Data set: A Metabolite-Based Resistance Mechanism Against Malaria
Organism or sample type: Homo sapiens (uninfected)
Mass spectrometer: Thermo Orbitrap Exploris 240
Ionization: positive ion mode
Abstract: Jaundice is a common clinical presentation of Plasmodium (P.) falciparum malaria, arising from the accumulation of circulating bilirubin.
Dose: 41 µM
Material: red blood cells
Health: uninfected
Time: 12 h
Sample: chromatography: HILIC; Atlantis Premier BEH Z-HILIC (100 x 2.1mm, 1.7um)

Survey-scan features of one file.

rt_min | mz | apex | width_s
10.95 | 118.0861 | 4.0e5 | 4
10.96 | 374.3009 | 1.3e5 | 15
10.98 | 146.1650 | 3.5e5 | 24
10.98 | 246.9771 | 7.3e4 | 11
10.98 | 207.9980 | 7.1e4 | 10
10.98 | 312.1162 | 6.5e4 | 7
10.99 | 153.0770 | 5.5e5 | 7
10.99 | 130.0497 | 4.9e5 | 7
10.99 | 84.0442 | 2.0e5 | 7
10.99 | 192.0241 | 1.8e5 | 9
10.99 | 102.0548 | 1.4e5 | 7
10.99 | 351.0328 | 8.5e4 | 7
10.99 | 132.0766 | 6.9e4 | 7
10.99 | 227.0337 | 6.3e4 | 10
10.99 | 495.0776 | 5.9e4 | 6
10.99 | 348.0246 | 5.6e4 | 7
11.01 | 333.0601 | 6.9e4 | 7
11.01 | 154.1337 | 6.8e4 | 8
11.02 | 118.0861 | 4.4e5 | 42
11.02 | 148.0633 | 8.6e4 | 7
11.05 | 74.0980 | 1.1e5 | 4
11.10 | 216.0628 | 5.2e5 | 7
11.10 | 90.0911 | 1.1e5 | 347
11.12 | 238.0448 | 8.2e4 | 7
11.12 | 198.0523 | 5.9e4 | 6
11.19 | 74.0955 | 4.2e5 | 9
11.32 | 194.1173 | 3.7e5 | 8
11.33 | 287.2438 | 6.3e5 | 9
11.33 | 330.0726 | 4.2e5 | 8
11.33 | 346.0465 | 1.1e5 | 8
11.33 | 352.0545 | 8.1e4 | 8
11.35 | 388.2536 | 5.4e4 | 293
11.36 | 206.6532 | 1.5e5 | 4
11.38 | 408.3678 | 5.5e4 | 231
11.44 | 194.1173 | 3.5e5 | 4
11.46 | 841.3892 | 1.0e5 | 5
11.46 | 890.7646 | 7.7e4 | 4
11.47 | 184.1805 | 1.9e5 | 140
11.49 | 309.1289 | 1.1e5 | 8
11.49 | 252.1075 | 7.0e4 | 6
11.53 | 457.1680 | 2.5e5 | 10
11.58 | 797.2114 | 6.2e4 | 8
11.58 | 233.6546 | 5.6e4 | 13
11.59 | 474.1031 | 1.1e5 | 7
11.59 | 364.3417 | 5.8e4 | 237
11.61 | 194.1173 | 3.6e5 | 8
11.62 | 74.0977 | 1.5e5 | 9
11.64 | 841.3891 | 1.0e5 | 11
11.66 | 100.1119 | 1.7e5 | 386
11.66 | 708.5104 | 6.7e4 | 50
11.67 | 240.1803 | 1.6e5 | 225
11.67 | 890.8232 | 1.3e5 | 20
11.67 | 411.2961 | 1.1e5 | 18
11.70 | 115.1228 | 3.4e5 | 6
11.70 | 890.9408 | 7.9e4 | 18
11.70 | 190.9791 | 7.4e4 | 203
11.72 | 206.6503 | 7.8e4 | 18
11.72 | 797.2638 | 7.6e4 | 11
11.73 | 72.0806 | 2.2e5 | 5
11.73 | 890.5868 | 1.0e5 | 20
11.73 | 370.2462 | 6.7e4 | 11
11.75 | 797.1058 | 1.2e5 | 13
11.75 | 841.5006 | 1.2e5 | 8
11.75 | 841.6122 | 8.6e4 | 14
11.76 | 113.1071 | 4.5e5 | 5
11.76 | 841.3333 | 1.4e5 | 10
11.76 | 797.2115 | 9.9e4 | 8
11.76 | 446.2600 | 6.9e4 | 8
11.78 | 841.4452 | 1.5e5 | 4
11.78 | 757.4011 | 5.8e4 | 13
11.78 | 799.3158 | 5.7e4 | 12
11.79 | 118.0861 | 3.9e5 | 9
11.79 | 797.0000 | 1.2e5 | 17
11.79 | 457.1747 | 7.6e4 | 11
11.79 | 199.6414 | 6.3e4 | 11
11.79 | 841.6671 | 6.1e4 | 12
11.79 | 799.3689 | 6.0e4 | 7
11.81 | 75.0996 | 6.5e5 | 5
11.81 | 102.1275 | 2.6e5 | 6
11.81 | 841.0544 | 8.5e4 | 12
11.81 | 503.1797 | 8.3e4 | 11
11.81 | 306.0928 | 7.5e4 | 7
11.81 | 490.2500 | 6.3e4 | 7
11.81 | 757.3005 | 6.0e4 | 11
11.81 | 447.9707 | 5.3e4 | 25
11.82 | 358.2464 | 3.0e5 | 14
11.82 | 797.0538 | 1.5e5 | 4
11.82 | 890.8823 | 1.3e5 | 5
11.82 | 841.1100 | 1.0e5 | 10
11.82 | 179.6269 | 8.4e4 | 13
11.82 | 292.0958 | 8.4e4 | 8
11.82 | 309.1288 | 6.1e4 | 6
11.82 | 843.6677 | 6.0e4 | 6
11.84 | 428.2861 | 2.0e5 | 11
11.84 | 890.5285 | 1.6e5 | 7
11.84 | 841.2772 | 1.5e5 | 13
11.84 | 393.0176 | 1.2e5 | 19
11.84 | 891.0005 | 8.8e4 | 8
11.84 | 89.3129 | 5.4e4 | 13
11.85 | 841.2221 | 1.6e5 | 4
11.85 | 796.9473 | 1.3e5 | 14
11.85 | 350.0510 | 1.0e5 | 14
11.85 | 372.0391 | 8.3e4 | 18
11.85 | 349.0680 | 6.1e4 | 13
11.87 | 344.2274 | 7.5e4 | 397
11.89 | 697.1003 | 4.0e5 | 12
11.89 | 273.9880 | 1.5e5 | 8
11.89 | 232.9614 | 1.3e5 | 7
11.89 | 535.0024 | 5.9e4 | 9
11.90 | 137.0456 | 5.6e5 | 17
11.90 | 482.0912 | 2.6e5 | 9
11.90 | 138.0580 | 1.2e5 | 7
11.90 | 88.0391 | 5.8e4 | 7
11.90 | 757.2010 | 5.3e4 | 8
11.92 | 890.7057 | 1.7e5 | 8
11.92 | 797.1589 | 1.4e5 | 12
11.92 | 890.6462 | 1.0e5 | 14
11.92 | 841.1663 | 9.0e4 | 8
11.92 | 394.1118 | 5.6e4 | 18
11.93 | 387.0097 | 1.9e5 | 18
11.93 | 719.0823 | 1.4e5 | 13
11.93 | 797.2644 | 8.8e4 | 6
11.93 | 408.9916 | 6.4e4 | 21
11.93 | 205.0816 | 6.0e4 | 6
11.93 | 349.0402 | 5.8e4 | 14
11.93 | 843.8338 | 5.6e4 | 12
11.93 | 309.2268 | 5.5e4 | 285
11.95 | 428.0272 | 7.0e4 | 18
11.96 | 194.1172 | 3.9e5 | 19
11.96 | 336.1397 | 1.6e5 | 7
11.96 | 890.7642 | 1.3e5 | 10
11.98 | 249.1078 | 1.2e5 | 7
11.99 | 797.1055 | 8.0e4 | 6
12.02 | 194.1173 | 3.6e5 | 4
12.09 | 175.1438 | 2.5e5 | 7
12.09 | 504.1232 | 1.0e5 | 9
12.10 | 74.0949 | 1.2e5 | 12
12.10 | 115.0878 | 1.1e5 | 9
12.10 | 178.0584 | 1.0e5 | 9
12.10 | 110.0711 | 9.7e4 | 11
12.10 | 274.1030 | 7.4e4 | 7
12.10 | 161.0933 | 5.8e4 | 7
12.12 | 254.9934 | 2.4e5 | 9
12.12 | 441.1910 | 5.6e4 | 10
12.13 | 261.0135 | 1.1e5 | 9
12.13 | 258.0016 | 9.2e4 | 11
12.16 | 494.8109 | 1.1e5 | 16
12.16 | 189.1639 | 7.2e4 | 10
12.16 | 111.0551 | 7.2e4 | 13
12.18 | 335.0634 | 9.8e4 | 41
12.19 | 194.1172 | 3.6e5 | 27
12.19 | 130.0860 | 1.4e5 | 13
12.23 | 115.1228 | 3.6e5 | 183
12.26 | 574.0936 | 5.4e4 | 10
12.27 | 73.7907 | 5.9e4 | 6
12.29 | 843.6109 | 5.4e4 | 6
12.30 | 841.1108 | 1.0e5 | 14
12.30 | 657.3723 | 7.1e4 | 13
12.32 | 686.0973 | 2.7e5 | 8
12.32 | 73.7910 | 1.4e5 | 6
12.32 | 764.0400 | 5.9e4 | 7
12.38 | 263.0523 | 8.7e4 | 16
12.40 | 796.8944 | 1.2e5 | 8
12.41 | 243.1402 | 8.3e4 | 7
12.43 | 890.9999 | 1.1e5 | 6
12.43 | 103.1228 | 6.7e4 | 200
12.44 | 205.1544 | 8.3e4 | 13
12.44 | 890.4103 | 5.5e4 | 15
12.47 | 606.0835 | 5.9e4 | 35
12.51 | 797.5300 | 5.6e4 | 4
12.54 | 194.1172 | 3.2e5 | 10
12.57 | 841.7793 | 5.2e4 | 12
12.58 | 274.1030 | 5.8e4 | 7
12.71 | 796.8957 | 1.1e5 | 13
12.71 | 799.2638 | 8.5e4 | 5
12.71 | 846.7736 | 5.3e4 | 11
12.72 | 194.1172 | 3.1e5 | 4
12.75 | 188.1755 | 9.0e4 | 8
12.77 | 796.8427 | 7.3e4 | 19
12.77 | 843.7222 | 5.8e4 | 24
12.78 | 891.0595 | 8.4e4 | 28
12.80 | 243.1574 | 1.5e5 | 9
12.80 | 303.8833 | 8.4e4 | 39
12.80 | 840.5005 | 5.2e4 | 16
12.80 | 891.1783 | 5.2e4 | 6
12.83 | 890.4699 | 1.1e5 | 22
12.85 | 890.7645 | 3.2e5 | 34
12.85 | 841.5009 | 2.3e5 | 17
12.85 | 891.0006 | 1.5e5 | 9
12.85 | 796.9478 | 1.4e5 | 12
12.88 | 841.3337 | 2.8e5 | 14
12.88 | 841.6679 | 1.0e5 | 17
12.89 | 799.3699 | 6.5e4 | 23
12.91 | 797.4224 | 7.3e4 | 8
12.91 | 759.4009 | 7.2e4 | 11
12.91 | 69.0446 | 6.8e4 | 316
12.91 | 843.4993 | 5.8e4 | 8
12.92 | 841.4448 | 2.5e5 | 26
12.92 | 890.8823 | 2.2e5 | 11
12.92 | 757.3511 | 1.2e5 | 6
12.96 | 399.1440 | 2.9e5 | 8
12.96 | 797.0540 | 1.9e5 | 18
13.00 | 757.2009 | 7.9e4 | 28
13.02 | 70.0650 | 2.6e5 | 5
13.02 | 891.2343 | 5.6e4 | 7
13.03 | 797.2119 | 1.7e5 | 14
13.03 | 841.5564 | 1.6e5 | 20
13.03 | 799.3172 | 6.6e4 | 9
13.03 | 759.4516 | 5.8e4 | 7
13.05 | 841.2780 | 2.9e5 | 32
13.05 | 797.3167 | 1.5e5 | 6
13.05 | 757.4016 | 7.4e4 | 30
13.05 | 273.1383 | 6.9e4 | 46
13.05 | 896.6460 | 6.9e4 | 17
13.05 | 840.4979 | 5.9e4 | 10
13.06 | 841.2224 | 3.2e5 | 9
13.06 | 797.0008 | 3.0e5 | 10
13.06 | 797.3689 | 1.8e5 | 4
13.06 | 797.2645 | 1.4e5 | 15
13.06 | 852.4725 | 1.3e5 | 7
13.06 | 891.1179 | 9.2e4 | 14
13.06 | 393.3386 | 7.0e4 | 46
13.06 | 371.2120 | 5.5e4 | 6
13.08 | 116.0704 | 3.3e5 | 9
13.08 | 295.0774 | 3.0e5 | 9
13.08 | 112.0868 | 1.5e5 | 10
13.08 | 841.6117 | 1.5e5 | 6
13.08 | 157.1082 | 1.4e5 | 6
13.08 | 796.8957 | 1.2e5 | 11
13.08 | 841.6673 | 1.1e5 | 13
13.08 | 843.6656 | 7.3e4 | 4
13.08 | 506.9959 | 6.2e4 | 8
13.08 | 409.0191 | 5.9e4 | 7
13.08 | 252.1439 | 5.7e4 | 15
13.09 | 197.1006 | 3.9e5 | 9
13.09 | 70.0650 | 3.9e5 | 8
13.09 | 349.2302 | 3.5e5 | 7
13.09 | 180.1354 | 3.0e5 | 6
13.09 | 130.0973 | 2.9e5 | 9
13.09 | 158.0922 | 2.8e5 | 6
13.09 | 757.0510 | 1.1e5 | 5
13.09 | 447.2071 | 1.1e5 | 6
13.09 | 857.3692 | 1.0e5 | 7
13.09 | 567.1657 | 9.9e4 | 6
13.09 | 890.4706 | 9.4e4 | 8
13.09 | 355.2504 | 8.9e4 | 6
13.09 | 182.1359 | 8.4e4 | 6
13.09 | 796.3142 | 7.7e4 | 6
13.09 | 841.7226 | 7.6e4 | 6
13.09 | 415.0361 | 6.9e4 | 9
13.09 | 851.9716 | 5.3e4 | 36
13.11 | 175.1147 | 2.5e5 | 6
13.11 | 890.5290 | 1.9e5 | 7
13.11 | 890.9416 | 1.7e5 | 14
13.11 | 841.0551 | 1.3e5 | 8
13.11 | 213.0746 | 1.0e5 | 10
13.11 | 375.2234 | 1.0e5 | 7
13.11 | 799.1598 | 9.9e4 | 8
13.11 | 846.7207 | 9.4e4 | 7
13.11 | 852.1385 | 9.3e4 | 15
13.11 | 132.0766 | 7.7e4 | 20
13.11 | 846.6647 | 6.3e4 | 8
13.11 | 329.0150 | 6.3e4 | 9
13.11 | 469.1888 | 5.7e4 | 6
13.11 | 311.0513 | 5.7e4 | 9
13.12 | 129.1133 | 2.0e5 | 10
13.12 | 896.5868 | 7.2e4 | 5
13.12 | 840.5546 | 5.7e4 | 20
13.12 | 799.2619 | 5.7e4 | 7
13.12 | 794.6304 | 5.4e4 | 6
13.14 | 194.1173 | 4.4e5 | 57
13.14 | 840.3314 | 7.3e4 | 6
13.16 | 799.2109 | 9.9e4 | 8
13.16 | 890.4098 | 8.7e4 | 8
13.17 | 127.0976 | 1.6e5 | 10
13.17 | 840.9986 | 8.5e4 | 10
13.17 | 251.1850 | 7.6e4 | 326
13.17 | 796.8431 | 7.5e4 | 8
13.17 | 841.7777 | 6.0e4 | 7
13.19 | 190.9570 | 7.1e4 | 19
13.20 | 371.0358 | 6.6e4 | 15
13.22 | 430.8612 | 1.6e5 | 14
13.22 | 249.0714 | 8.9e4 | 7
13.22 | 757.1507 | 6.4e4 | 7
13.23 | 890.5878 | 2.1e5 | 4
13.23 | 332.8844 | 7.6e4 | 17
13.23 | 846.9422 | 6.4e4 | 5
13.23 | 757.5020 | 6.1e4 | 6
13.25 | 797.3171 | 1.2e5 | 8
13.25 | 757.3017 | 1.0e5 | 7
13.25 | 218.9839 | 9.9e4 | 46
13.25 | 236.9567 | 9.1e4 | 38
13.25 | 293.9069 | 8.0e4 | 18
13.25 | 188.9574 | 7.5e4 | 20
13.25 | 452.8431 | 6.6e4 | 14
13.25 | 846.8309 | 6.6e4 | 13
13.25 | 262.9066 | 5.9e4 | 15
13.25 | 391.8837 | 5.9e4 | 13
13.27 | 431.0721 | 4.0e5 | 7
13.27 | 308.0638 | 9.9e4 | 6
13.28 | 74.0978 | 9.8e4 | 7
13.28 | 757.4513 | 8.9e4 | 11
13.28 | 275.9342 | 8.2e4 | 34
13.30 | 373.9109 | 8.7e4 | 16
13.33 | 708.5104 | 5.3e4 | 35
13.34 | 375.3212 | 1.8e5 | 36
13.39 | 89.0973 | 2.8e5 | 9
13.40 | 118.0860 | 4.5e5 | 195
13.40 | 130.0860 | 3.3e5 | 8
13.40 | 169.0945 | 1.1e5 | 8
13.42 | 136.1062 | 9.2e4 | 6
13.47 | 896.6446 | 7.5e4 | 18
13.50 | 233.1857 | 5.6e4 | 33
13.53 | 205.1180 | 1.1e5 | 6
13.53 | 425.1960 | 6.8e4 | 10
13.54 | 273.2534 | 5.4e4 | 38
13.56 | 74.0970 | 3.0e5 | 3
13.56 | 262.1394 | 7.9e4 | 9
13.57 | 74.0974 | 1.2e5 | 12
13.57 | 349.2077 | 8.0e4 | 7
13.61 | 337.1713 | 1.2e5 | 12
13.62 | 489.1140 | 9.9e4 | 7
13.62 | 796.8418 | 7.2e4 | 7
13.62 | 374.3009 | 6.7e4 | 26
13.62 | 721.3349 | 6.6e4 | 6
13.65 | 757.2004 | 7.7e4 | 7
13.71 | 351.2056 | 1.5e5 | 6
13.73 | 72.0807 | 3.8e5 | 6
13.73 | 843.4440 | 6.9e4 | 3
13.74 | 146.1681 | 1.1e5 | 5
13.74 | 133.0999 | 9.0e4 | 7
13.74 | 799.5799 | 7.1e4 | 6
13.74 | 177.0608 | 6.6e4 | 10
13.74 | 373.0143 | 6.3e4 | 11
13.74 | 277.1044 | 5.5e4 | 14
13.76 | 70.0650 | 6.2e5 | 7
13.76 | 129.1384 | 3.1e5 | 7
13.76 | 225.1264 | 3.1e5 | 126
13.76 | 841.6122 | 2.1e5 | 5
13.76 | 757.3508 | 1.7e5 | 7
13.76 | 138.1137 | 1.4e5 | 7
13.76 | 203.2227 | 1.3e5 | 5
13.76 | 357.2162 | 1.0e5 | 5
13.76 | 133.0936 | 9.9e4 | 7
13.76 | 218.1860 | 8.2e4 | 5
13.76 | 321.1062 | 8.2e4 | 7
13.76 | 265.1867 | 7.0e4 | 6
13.76 | 483.1221 | 6.9e4 | 7
13.76 | 232.0138 | 6.7e4 | 8
13.76 | 155.0789 | 5.7e4 | 8
13.76 | 121.0872 | 5.5e4 | 10
13.76 | 385.1454 | 5.4e4 | 7
13.76 | 889.7036 | 5.2e4 | 8
13.78 | 72.0807 | 4.6e5 | 6
13.78 | 147.1620 | 1.8e5 | 7
13.78 | 134.0940 | 1.1e5 | 7
13.78 | 112.1119 | 9.2e4 | 7
13.78 | 890.4106 | 9.1e4 | 7
13.78 | 245.2333 | 7.2e4 | 7
13.78 | 889.7632 | 6.9e4 | 9
13.78 | 275.0377 | 6.8e4 | 8
13.78 | 721.3827 | 6.2e4 | 15
13.78 | 797.5806 | 5.6e4 | 5
13.78 | 514.0516 | 5.6e4 | 5
13.78 | 217.0493 | 5.5e4 | 8
13.78 | 891.2359 | 5.3e4 | 18
13.79 | 796.1573 | 7.0e4 | 6
13.79 | 235.0220 | 6.9e4 | 8
13.82 | 759.5506 | 5.7e4 | 19
13.85 | 194.1172 | 3.0e5 | 11
13.92 | 347.1669 | 9.6e4 | 6
13.92 | 759.4518 | 5.6e4 | 17
13.95 | 889.7053 | 8.4e4 | 19
13.98 | 335.1920 | 1.5e5 | 7
14.01 | 798.2102 | 5.8e4 | 16
14.04 | 758.5011 | 7.1e4 | 6
14.04 | 858.1723 | 6.3e4 | 6
14.04 | 842.7767 | 5.7e4 | 22
14.04 | 799.5810 | 5.6e4 | 13
14.05 | 194.1172 | 3.1e5 | 38
14.05 | 838.9991 | 7.8e4 | 7
14.05 | 892.8776 | 7.2e4 | 6
14.05 | 838.0525 | 6.1e4 | 9
14.05 | 796.0519 | 5.9e4 | 18
14.05 | 759.6026 | 5.3e4 | 7
14.05 | 891.8811 | 5.3e4 | 16
14.09 | 756.5998 | 8.1e4 | 7
14.09 | 838.8868 | 7.2e4 | 12
14.09 | 794.7363 | 6.9e4 | 17
14.09 | 888.2913 | 6.3e4 | 8
14.09 | 842.1664 | 6.0e4 | 14
14.10 | 184.0730 | 1.9e5 | 84
14.10 | 795.9995 | 7.8e4 | 11
14.10 | 798.9989 | 6.1e4 | 18
14.10 | 756.4487 | 5.3e4 | 11
14.12 | 890.3519 | 8.3e4 | 16
14.12 | 759.3017 | 7.7e4 | 6
14.12 | 891.4121 | 6.8e4 | 12
14.13 | 843.3866 | 7.0e4 | 18
14.13 | 850.1686 | 5.4e4 | 10
